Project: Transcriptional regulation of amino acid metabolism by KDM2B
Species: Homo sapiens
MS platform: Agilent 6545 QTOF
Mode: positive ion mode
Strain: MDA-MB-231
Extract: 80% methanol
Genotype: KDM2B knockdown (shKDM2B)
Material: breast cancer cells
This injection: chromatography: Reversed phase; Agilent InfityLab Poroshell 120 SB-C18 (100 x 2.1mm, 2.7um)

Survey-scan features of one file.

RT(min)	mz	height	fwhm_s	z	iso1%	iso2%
7.73	609.8133	2.8e5	4	2	73	-
7.73	316.2114	2.8e5	11	-	-	-
7.73	610.0640	2.6e5	5	-	-	-
7.73	568.4234	2.4e5	4	1	45	-
7.73	588.2660	2.3e5	4	2	61	-
7.73	650.7691	2.3e5	6	-	-	-
7.73	980.6992	1.9e5	6	-	-	-
7.74	789.9071	1.5e6	6	1	62	-
7.74	951.4869	1.5e6	4	-	-	-
7.74	594.9335	1.5e6	6	-	-	-
7.74	679.7790	1.4e6	5	-	-	-
7.74	947.6870	1.3e6	6	-	-	-
7.74	595.0576	1.2e6	5	-	-	-
7.74	594.8073	1.2e6	7	2	45	-
7.74	648.9119	1.2e6	6	-	-	-
7.74	648.7688	1.1e6	6	-	-	-
7.74	908.0732	1.1e6	6	-	-	-
7.74	792.9073	1.0e6	6	-	-	-
7.74	951.6874	1.0e6	4	-	-	-
7.74	649.0544	1.0e6	6	-	-	-
7.74	679.6367	9.8e5	6	-	-	-
7.74	908.2739	9.7e5	6	-	-	-
7.74	649.1976	8.6e5	5	-	-	-
7.74	792.7421	8.6e5	8	3	172	-
7.74	568.1733	8.0e5	6	-	-	-
7.74	907.8719	7.9e5	6	1	26	-
7.74	680.0651	7.4e5	4	-	-	-
7.74	793.2412	7.2e5	4	-	-	-
7.74	1184.3592	6.3e5	5	-	-	-
7.74	1134.8399	6.2e5	4	1	26	-
7.74	756.7287	5.9e5	6	3	114	-
7.74	951.8893	5.9e5	3	-	-	-
7.74	908.4747	5.4e5	6	-	-	-
7.74	569.5502	4.7e5	5	-	-	-
7.74	680.2080	4.6e5	5	-	-	-
7.74	1134.5881	4.4e5	6	2	95	-
7.74	954.0912	4.4e5	7	-	-	-
7.74	795.4104	4.2e5	4	-	-	-
7.74	649.3409	4.0e5	6	-	-	-
7.74	596.6851	3.8e5	6	-	-	-
7.74	756.5606	3.4e5	6	3	208	-
7.74	680.3518	3.3e5	3	-	-	-
7.74	650.9137	3.2e5	6	-	-	-
7.74	908.6757	3.2e5	6	-	-	-
7.74	954.4927	3.2e5	5	-	-	-
7.74	681.7819	3.1e5	7	-	-	-
7.74	252.5748	3.0e5	18	-	-	-
7.74	1188.8568	2.9e5	4	2	74	-
7.74	795.2438	2.9e5	7	3	83	-
7.74	1189.1087	2.8e5	5	-	-	-
7.74	569.9261	2.7e5	5	-	-	-
7.74	817.4179	2.7e5	6	-	-	-
7.74	1135.3408	2.6e5	6	-	-	-
7.74	651.0564	2.6e5	6	-	-	-
7.74	700.6453	2.5e5	5	-	-	-
7.74	910.6751	2.5e5	6	-	-	-
7.74	759.3986	2.4e5	6	-	-	-
7.74	817.2487	2.2e5	6	-	-	-
7.74	759.2305	1.9e5	4	3	82	-
7.74	911.2755	1.9e5	5	-	-	-
7.74	812.7473	1.7e5	4	3	137	-
7.76	951.2888	1.5e6	4	1	13	-
7.76	375.2235	1.3e6	4	-	-	-
7.76	951.0896	1.1e6	6	1	25	-
7.76	679.9219	1.1e6	4	-	-	-
7.76	595.1835	9.2e5	6	-	-	-
7.76	954.2895	4.3e5	4	-	-	-
7.76	596.8104	3.6e5	7	-	-	-
7.76	793.5741	2.9e5	3	-	-	-
7.76	681.9237	2.4e5	5	-	-	-
7.76	505.0445	1.8e5	6	-	-	-
7.77	366.2019	5.8e5	4	-	-	-
7.77	595.4340	2.7e5	6	-	-	-
7.77	277.6353	2.2e5	3	-	-	-
7.77	1186.1103	1.9e5	6	-	-	-
7.77	627.3620	1.8e5	3	3	87	-
7.78	524.2529	1.2e6	4	1	28	-
7.78	929.5486	6.6e5	3	2	89	-
7.78	357.0876	5.0e5	5	-	-	-
7.78	540.2478	3.3e5	4	-	-	-
7.78	109.1013	3.0e5	7	-	-	-
7.78	513.7820	2.5e5	3	2	68	-
7.78	600.3704	2.4e5	3	-	-	-
7.78	252.9093	2.3e5	13	-	-	-
7.78	139.0752	2.3e5	183	-	-	-
7.78	567.5507	2.3e5	8	-	-	-
7.78	596.9343	1.9e5	8	-	-	-
7.78	949.2900	1.8e5	6	-	-	-
7.79	584.9330	1.3e6	4	3	79	-
7.79	876.8946	5.8e5	4	2	86	-
7.79	950.8886	5.1e5	8	-	-	-
7.79	1188.6090	2.1e5	7	-	-	-
7.80	594.6833	6.6e5	7	-	-	-
7.80	594.5597	5.5e5	5	-	-	-
7.80	679.3521	3.6e5	6	-	-	-
7.80	428.2045	2.4e5	4	-	-	-
7.80	292.1387	2.1e5	3	-	-	-
7.81	792.5759	5.9e5	6	-	-	-
7.81	679.4941	5.1e5	8	-	-	-
7.81	792.4104	3.7e5	6	-	-	-
7.81	950.6923	2.9e5	4	-	-	-
7.81	679.2090	2.5e5	3	-	-	-
7.81	817.3918	2.3e5	3	-	-	-
7.81	166.0859	2.3e5	395	-	-	-
7.81	153.0906	2.1e5	231	-	-	-
7.81	456.2811	2.0e5	4	-	-	-
7.81	792.2438	1.8e5	6	-	-	-
7.81	584.2613	1.8e5	4	-	-	-
7.81	594.4342	1.8e5	5	-	-	-
7.83	155.1063	2.3e5	136	-	-	-
7.83	330.1906	1.7e5	56	-	-	-
7.84	172.9766	4.7e5	11	-	-	-
7.84	260.1967	3.9e5	4	-	-	-
7.84	726.8949	2.5e5	4	2	78	-
7.84	514.2554	1.9e5	4	2	52	-
7.85	285.6096	1.0e6	17	3	63	-
7.85	373.2434	4.8e5	5	-	-	-
7.85	376.2331	4.1e5	8	1	17	-
7.86	277.1179	3.8e5	4	-	-	-
7.86	292.1753	1.6e5	3	-	-	-
7.87	446.2600	3.0e5	4	-	-	-
7.87	330.2379	2.9e5	3	-	-	-
7.87	306.1541	1.9e5	3	-	-	-
7.88	427.9107	2.6e5	15	-	-	-
7.90	166.9845	2.3e5	6	-	-	-
7.91	415.2528	1.0e6	4	1	19	-
7.91	120.0809	6.9e5	6	-	-	-
7.91	460.3105	6.0e5	5	1	20	-
7.91	846.9074	3.7e5	4	2	78	-
7.91	476.2869	3.6e5	4	1	21	-
7.91	412.2096	3.4e5	6	1	21	-
7.91	964.9218	1.9e5	4	2	91	-
7.91	643.6159	1.7e5	4	-	-	-
7.92	206.0807	4.8e5	4	1	11	-
7.92	584.6612	3.0e5	3	-	-	-
7.92	589.9938	2.1e5	4	3	104	-
7.92	466.5788	2.0e5	4	3	49	-
7.93	286.1644	4.0e5	16	-	-	-
7.93	698.8647	3.0e5	4	2	83	-
7.93	255.1220	1.9e5	38	-	-	-
7.93	286.2790	1.8e5	16	-	-	-
7.93	292.1385	1.7e5	3	-	-	-
7.94	276.1802	3.6e5	66	-	-	-
7.94	803.3914	3.4e5	4	2	92	-
7.94	497.2836	2.3e5	4	3	75	-
7.94	269.1376	2.0e5	26	1	20	-
7.94	745.4212	1.8e5	4	2	69	-
7.96	274.1641	1.5e6	18	1	14	-
7.96	314.1954	2.6e5	16	1	20	-
7.96	584.9463	2.3e5	4	-	-	-
7.97	667.0916	1.3e6	4	1	7	-
7.97	302.1954	9.8e5	18	1	19	-
7.97	666.8421	8.0e5	4	2	110	-
7.97	888.7846	6.3e5	4	3	125	-
7.97	667.5947	4.7e5	4	-	-	-
7.97	260.1488	2.1e5	37	-	-	-
7.97	369.2285	1.7e5	4	3	70	-
7.97	602.9888	1.7e5	4	3	99	-
7.98	217.1068	4.8e5	6	-	-	-
7.98	248.1489	4.3e5	43	-	-	-
7.98	457.2528	3.8e5	5	2	56	-
7.98	308.7910	2.6e5	9	2	43	-
7.98	436.7097	1.9e5	5	2	37	-
7.99	527.2961	1.2e6	5	-	-	-
7.99	527.4953	1.0e6	5	-	-	-
7.99	658.8678	8.7e5	5	1	6	-
7.99	439.5804	7.0e5	5	-	-	-
7.99	658.6165	6.1e5	6	2	104	-
7.99	527.6964	4.9e5	5	-	-	-
7.99	483.2557	3.0e5	4	2	53	-
7.99	177.9802	2.2e5	396	-	-	-
7.99	527.8976	2.0e5	6	-	-	-
7.99	594.3356	1.9e5	4	2	78	-
7.99	601.0867	1.7e5	6	2	43	-
8.00	527.0962	8.3e5	5	1	8	-
8.00	188.1277	5.1e5	6	1	17	-
8.00	439.4142	4.9e5	5	3	97	-
8.00	113.0598	4.0e5	6	-	-	-
8.00	186.1123	3.8e5	4	-	-	-
8.00	659.3693	3.0e5	5	-	-	-
8.00	231.1699	2.8e5	4	-	-	-
8.00	877.8187	2.8e5	5	3	156	-
8.00	439.9150	2.7e5	4	-	-	-
8.00	297.0901	1.9e5	5	-	-	-
8.01	410.1736	7.5e5	4	1	27	-
8.01	212.5983	5.3e5	4	-	-	-
8.01	233.1852	4.5e5	5	-	-	-
8.03	394.1797	1.4e6	4	1	20	5
8.03	466.2395	8.7e5	5	2	52	-
8.03	258.1516	7.0e5	4	2	22	-
8.04	344.2062	1.7e5	39	-	-	-
8.05	382.1783	5.6e5	4	1	19	-
8.05	316.1749	2.3e5	47	-	-	-
8.06	688.2976	1.2e6	4	1	33	9
8.06	705.3232	1.8e5	4	1	40	-
8.07	756.3953	7.6e5	4	3	114	-
8.07	848.3865	6.2e5	4	2	99	-
8.07	567.7982	5.4e5	4	-	-	-
8.07	567.5480	4.3e5	4	2	84	-
8.07	177.1119	2.4e5	4	-	-	-
8.07	368.1636	2.3e5	4	1	24	-
8.10	506.6248	2.5e5	4	3	86	-
8.11	587.3110	2.2e5	4	3	82	-
8.11	519.8685	1.8e5	6	-	-	-
8.12	579.3142	2.0e5	4	1	34	-
8.13	607.3124	2.7e5	4	2	60	-
8.13	497.4792	2.7e5	50	1	26	-
8.13	602.3211	2.4e5	5	3	104	-
8.13	346.1852	2.3e5	98	1	20	-
8.15	599.3456	6.3e5	4	2	66	-
8.16	249.4937	9.8e5	66	-	-	-
8.16	249.7444	3.2e5	63	-	-	-
8.16	679.0366	3.1e5	4	3	89	-
8.16	257.1855	2.6e5	4	-	-	-
8.16	176.1429	1.8e5	55	-	-	-
8.17	231.1221	2.1e5	12	-	-	-
8.18	481.2117	3.9e5	4	1	26	-
8.18	266.1593	2.5e5	27	-	-	-
8.18	795.9010	1.8e5	4	2	72	-
8.19	717.1111	6.2e5	3	-	-	-
8.19	475.2388	6.0e5	4	1	24	-
8.19	716.8599	3.1e5	4	2	133	-
8.19	342.2377	3.0e5	4	1	20	-
8.19	717.6131	2.7e5	4	-	-	-
8.19	264.1438	2.6e5	7	-	-	-
8.19	955.4798	1.8e5	4	3	197	-
8.19	604.9161	1.8e5	6	-	-	-
8.21	529.2290	1.5e6	5	1	28	6
8.21	192.1954	1.4e6	4	1	12	-
8.21	236.1126	7.4e5	4	1	8	-
8.22	392.1611	6.8e5	5	1	15	-
8.22	777.8822	2.6e5	5	-	-	-
8.22	777.6324	2.0e5	4	2	96	-
8.23	249.2427	1.3e6	70	-	-	-
8.25	292.1750	2.5e5	41	-	-	-
8.26	348.1935	5.2e5	4	-	-	-
8.26	218.1382	4.5e5	21	-	-	-
8.26	226.1586	4.5e5	6	-	-	-
8.26	840.4961	2.5e5	7	-	-	-
8.28	497.9802	1.8e5	66	-	-	-
8.29	182.1899	3.9e5	4	-	-	-
8.29	649.7598	2.5e5	6	-	-	-
8.29	649.6183	2.5e5	5	-	-	-
8.29	649.4734	2.2e5	6	-	-	-
8.29	909.0610	2.1e5	4	-	-	-
8.29	568.5407	1.8e5	5	-	-	-
8.29	358.7120	1.7e5	4	-	-	-
8.29	490.2858	1.7e5	4	1	28	-
8.30	745.4002	8.0e5	5	3	111	-
8.30	364.2229	7.4e5	4	1	24	-
8.30	459.2787	6.7e5	4	1	23	-
8.30	504.3371	4.1e5	4	1	21	-
8.30	700.3921	3.7e5	4	2	68	-
8.30	520.3127	3.0e5	4	-	-	-
8.30	559.5542	2.5e5	5	-	-	-
8.30	306.1537	2.5e5	16	-	-	-
8.30	360.2006	2.4e5	31	1	23	-
8.30	559.3036	2.3e5	4	2	96	-
8.30	649.9040	1.9e5	6	-	-	-
8.30	757.7198	1.9e5	6	-	-	-
8.30	541.2775	1.7e5	4	3	64	-
8.31	546.3085	1.3e6	5	2	61	-
8.32	905.0254	2.3e5	6	-	-	-
8.32	320.2062	2.1e5	40	1	21	-
8.32	993.2590	2.0e5	7	-	-	-
8.34	829.9999	1.1e6	4	1	16	-
8.34	830.1986	1.1e6	4	-	-	-
8.34	1037.4987	1.0e6	6	-	-	-
8.34	830.4016	9.3e5	6	-	-	-
8.34	830.5996	5.8e5	8	-	-	-
8.34	904.6262	4.4e5	6	-	-	-
8.34	904.4261	4.4e5	4	-	-	-
8.34	904.8252	3.7e5	7	-	-	-
8.34	1130.5327	3.4e5	4	-	-	-
8.34	905.2266	2.2e5	9	-	-	-
8.34	1130.2792	2.1e5	6	2	112	-
8.34	993.4593	1.9e5	6	-	-	-
8.34	412.2086	1.7e5	6	-	-	-
8.35	1037.2488	7.1e5	4	2	90	-
8.35	544.9587	5.2e5	4	3	99	-
8.35	1037.9978	4.6e5	8	-	-	-
8.35	829.8013	3.9e5	4	1	76	-
8.35	1036.9993	3.4e5	4	-	-	-
8.35	840.6358	2.0e5	9	-	-	-
8.36	585.3122	3.2e5	4	3	87	-
8.36	438.2307	2.7e5	4	1	32	-
8.36	993.8548	1.9e5	4	-	-	-
8.36	856.2095	1.8e5	4	-	-	-
8.36	157.1334	1.8e5	38	-	-	-
8.37	860.1682	5.4e5	5	2	56	-
8.37	859.9185	4.0e5	4	2	91	-
8.37	299.6252	3.1e5	27	-	-	-
8.37	859.6722	3.0e5	4	-	-	-
8.37	688.5376	2.3e5	4	-	-	-
8.37	520.6764	1.9e5	4	-	-	-
8.38	688.3365	4.2e5	4	-	-	-
8.38	794.1581	4.1e5	4	2	66	-
8.38	794.4120	3.5e5	5	-	-	-
8.38	688.1376	3.1e5	4	-	-	-
8.38	635.5299	2.6e5	3	-	-	-
8.38	706.3601	2.1e5	3	3	92	-
8.38	512.6792	1.9e5	4	2	47	-
8.38	774.1439	1.8e5	7	2	73	-
8.38	793.9079	1.8e5	4	-	-	-
8.38	635.7303	1.7e5	5	-	-	-
8.39	758.7699	1.1e6	4	1	8	-
8.39	493.8002	1.1e6	4	-	-	-
8.39	758.9728	1.0e6	5	1	5	-
8.39	948.9647	9.3e5	4	-	-	-
8.39	759.1709	9.1e5	5	-	-	-
8.39	493.5482	8.3e5	5	2	73	-
8.39	947.9608	6.9e5	4	-	-	-
8.39	759.3724	5.8e5	6	-	-	-
8.39	446.7292	5.7e5	4	2	42	-
8.39	589.9833	2.9e5	4	3	109	-
8.39	494.3009	2.6e5	4	-	-	-
8.41	758.5715	4.9e5	5	1	60	-
8.42	684.7855	7.3e5	4	2	67	-
8.43	304.1747	7.9e5	14	1	14	-
8.43	692.7809	2.6e5	5	2	69	-
8.43	288.1950	2.5e5	27	-	-	-
8.43	699.7898	2.0e5	3	2	70	-
8.43	157.0858	1.9e5	9	-	-	-
8.43	669.3524	1.7e5	4	3	88	-
8.44	276.1434	9.2e5	11	1	13	-
8.44	782.8996	2.6e5	5	2	77	-
8.44	522.2674	2.1e5	4	3	91	-
8.45	204.1225	1.3e6	5	1	9	-
8.47	111.0805	2.6e5	45	-	-	-
8.47	203.1273	2.3e5	11	-	-	-
8.47	139.1114	1.7e5	11	-	-	-
8.48	549.7795	5.2e5	4	-	-	-
8.48	290.1956	4.9e5	22	-	-	-
8.48	192.1226	4.2e5	7	-	-	-
8.49	549.5290	3.9e5	5	2	78	-
8.49	732.3706	2.5e5	4	3	162	-
8.50	460.1200	2.3e5	5	1	19	-
8.50	201.1116	2.1e5	29	-	-	-
8.53	128.1069	6.3e5	15	-	-	-
8.53	186.1676	2.1e5	11	-	-	-
8.53	303.1917	1.7e5	4	2	34	-
8.54	461.2738	2.7e5	4	2	53	-
8.54	299.9593	1.9e5	29	-	-	-
8.56	109.1014	5.5e5	6	-	-	-
8.56	559.7965	2.0e5	4	2	57	-
8.56	373.2437	1.8e5	4	-	-	-
8.57	374.2164	1.8e5	53	-	-	-
8.59	160.0053	2.4e5	95	-	-	-
8.60	471.2810	9.8e5	4	1	26	4
8.60	172.9765	5.2e5	200	-	-	-
8.60	453.7375	3.5e5	4	2	49	-
8.61	575.1285	3.0e5	4	1	21	-
8.61	276.1803	2.8e5	6	-	-	-
8.61	336.2010	2.6e5	16	-	-	-
8.61	406.2425	2.4e5	12	1	19	-
8.61	394.1959	2.2e5	4	1	18	-
8.61	434.2747	1.9e5	16	1	23	-
8.61	671.3535	1.8e5	4	3	102	-
8.62	332.2058	5.0e5	19	1	17	-
8.62	360.2378	3.5e5	6	-	-	-
8.62	529.2657	2.9e5	4	-	-	-
8.62	584.7201	1.9e5	4	-	-	-
8.63	194.1170	4.4e5	341	-	-	-
8.63	730.8975	4.4e5	5	-	-	-
8.63	730.6490	4.2e5	4	2	53	-
8.63	730.3966	2.0e5	4	1	61	-
8.63	113.0962	1.9e5	4	-	-	-
8.66	530.2633	5.4e5	4	3	97	-
8.66	794.8899	4.6e5	4	2	86	-
8.66	503.3048	4.5e5	4	1	29	-
8.67	350.2066	1.6e6	4	1	19	-
8.67	549.9108	1.4e6	4	1	3	-
8.67	550.1126	1.2e6	5	-	-	-
8.67	687.1385	1.0e6	4	2	44	-
8.67	549.7121	8.8e5	5	1	11	-
8.67	687.3902	8.6e5	4	-	-	-
8.67	458.4279	7.8e5	5	3	51	-
8.67	458.2604	6.2e5	4	3	111	-
8.67	686.8865	5.8e5	5	1	35	-
8.67	550.3127	5.5e5	4	-	-	-
8.67	550.5136	2.9e5	4	-	-	-
8.67	915.5157	2.9e5	5	3	131	-
8.67	155.0700	2.9e5	5	-	-	-
8.67	190.1069	2.5e5	5	-	-	-
8.67	366.1756	2.4e5	5	-	-	-
8.67	288.1796	2.3e5	4	-	-	-
8.67	564.3395	2.0e5	4	1	24	-
8.67	548.3639	2.0e5	4	1	28	-
8.68	652.3120	4.1e5	4	3	91	-
8.68	489.4863	1.9e5	4	2	76	-
8.69	114.0550	3.1e5	10	-	-	-
8.69	489.7357	2.0e5	5	-	-	-
8.70	344.2536	6.8e5	4	1	17	-
8.72	257.1494	1.6e6	4	1	15	5
8.72	238.1066	7.6e5	5	-	-	-
8.72	668.1021	6.5e5	5	2	51	-
8.72	316.2229	4.3e5	4	1	14	-
8.72	890.1320	2.6e5	6	3	139	-
8.73	667.8523	5.5e5	4	2	106	-
8.73	761.1942	3.6e5	4	1	38	13
